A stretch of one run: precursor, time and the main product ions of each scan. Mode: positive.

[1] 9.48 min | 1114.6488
98.9450 [18], 189.0168 [23], 193.0965 [44], 194.0295 [100], 195.0374 [17], 196.0350 [39], 196.0811 [23], 355.8823 [24], 393.0044 [13], 521.8711 [15], 549.4377 [25], 867.3625 [14], 878.6179 [13], 920.4960 [18]

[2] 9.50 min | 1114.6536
139.1193 [23], 154.1262 [20], 162.9845 [25], 174.0095 [20], 194.0337 [100], 195.0366 [30], 195.9948 [25], 196.0324 [63], 197.0321 [21], 204.0419 [26], 340.7215 [26], 643.7969 [23], 885.9964 [21], 938.7316 [21]

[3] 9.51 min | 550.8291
115.9640 [100], 125.9575 [43], 125.9910 [48], 133.9751 [56], 239.0880 [54], 321.9317 [52], 339.1652 [42], 344.3790 [44], 395.4870 [44], 411.2677 [46], 431.7833 [52], 462.9900 [44], 494.3370 [48], 545.9355 [44]

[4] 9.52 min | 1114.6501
97.0948 [10], 106.8805 [13], 114.1205 [10], 146.1211 [12], 149.9105 [12], 176.0264 [24], 194.0346 [87], 194.0742 [15], 196.0347 [100], 198.0285 [11], 539.2503 [15], 566.9583 [12], 641.1786 [12], 887.4722 [11]

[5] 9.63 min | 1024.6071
129.1041 [30], 494.7884 [39], 502.4815 [48], 548.8784 [30], 645.2823 [47], 744.5479 [51], 792.2928 [29], 945.0290 [29], 945.8307 [30], 948.5994 [31], 984.9448 [32], 1001.9352 [100], 1003.8924 [39], 1003.9456 [41]

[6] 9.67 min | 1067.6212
96.9498 [41], 104.9512 [56], 150.9896 [45], 164.9786 [100], 166.9807 [40], 169.0027 [52], 174.9815 [83], 176.9746 [85], 422.1849 [42], 624.6859 [58], 658.2957 [49], 789.5955 [48], 897.9686 [48], 968.1996 [57]

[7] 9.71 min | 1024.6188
435.7217 [41], 670.7789 [67], 749.9733 [50], 785.8813 [57], 891.9020 [36], 912.5324 [42], 983.9702 [42], 985.9386 [50], 986.0056 [41], 1001.9420 [100], 1002.9076 [47], 1003.9093 [37], 1003.9658 [81], 1011.9434 [37]

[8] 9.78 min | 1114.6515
164.0178 [14], 176.0224 [12], 176.1241 [15], 178.0097 [13], 192.0141 [14], 194.0365 [100], 195.0385 [23], 196.0325 [54], 763.8694 [13], 785.6013 [14], 789.6005 [15], 817.2081 [18], 911.7197 [14], 949.0777 [13]

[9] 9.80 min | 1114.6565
130.9834 [12], 151.9767 [11], 176.0236 [25], 192.0196 [24], 193.0248 [13], 194.0337 [100], 195.8221 [15], 196.0342 [51], 204.0126 [12], 429.0952 [16], 677.9985 [12], 679.9174 [12], 816.5313 [11], 861.2195 [14]

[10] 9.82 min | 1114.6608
141.1455 [17], 146.9957 [12], 162.9922 [15], 168.9922 [15], 192.0253 [22], 194.0355 [100], 196.0334 [72], 197.0271 [17], 228.0623 [14], 358.7908 [15], 677.8533 [11], 837.5309 [12], 938.2012 [18], 938.4633 [12]

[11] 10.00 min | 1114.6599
116.9917 [32], 138.0276 [37], 192.0239 [42], 194.0349 [100], 195.0315 [34], 195.9949 [42], 196.0324 [87], 197.0356 [40], 204.0051 [42], 221.9899 [40], 641.7233 [24], 810.5992 [31], 817.7775 [27], 870.6421 [22]

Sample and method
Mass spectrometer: maXis
Run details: material: RIBALININE; run type: standard; method: Bruker maXis qTOF, C18, positive ESI, data-dependent MS/MS; extract: methanol
Study: Pretwick Phytochemical Library (NIH)
